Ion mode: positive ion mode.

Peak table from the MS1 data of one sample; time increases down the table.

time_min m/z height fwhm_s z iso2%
16.55 571.484 1.2e1 6 - -
16.55 693.704 8.8e0 5 - -
16.56 620.621 3.3e1 5 - -
16.56 391.293 1.3e1 4 - -
16.56 170.102 1.2e1 3 - -
16.56 615.588 9.1e0 5 - -
16.57 606.595 4.4e1 5 - -
16.57 622.625 3.2e1 8 - -
16.57 624.637 2.5e1 5 - -
16.57 505.466 8.1e0 5 - -
16.57 772.733 6.1e0 7 - -
16.57 143.966 2.3e1 7 - -
16.57 636.643 2.2e1 5 - -
16.57 607.610 1.9e1 6 - -
16.57 111.520 1.3e1 5 - -
16.57 355.294 1.2e1 3 - -
16.57 598.521 8.1e0 9 - -
16.58 580.580 4.2e1 17 - -
16.58 608.610 3.5e1 11 - -
16.58 566.566 3.3e1 9 - -
16.58 576.547 2.5e1 3 - -
16.58 537.513 1.8e1 4 - -
16.58 718.715 1.2e1 9 - -
16.58 544.498 8.1e0 4 - -
16.59 605.580 2.0e1 9 - -
16.59 672.650 1.9e1 5 - -
16.59 171.155 8.3e0 4 - -
16.59 727.662 8.1e0 4 - -
16.59 400.323 6.1e0 5 - -
16.60 102.130 3.7e1 21 - -
16.60 538.526 2.3e1 5 - -
16.60 103.956 2.2e1 5 - -
16.60 535.518 1.2e1 7 - -
16.60 587.531 1.0e1 5 - -
16.60 615.561 9.1e0 3 - -
16.60 732.675 8.1e0 4 - -
16.61 338.344 4.2e1 8 - -
16.61 182.193 3.4e1 9 - -
16.61 620.608 2.8e1 5 - -
16.61 554.556 2.2e1 8 - -
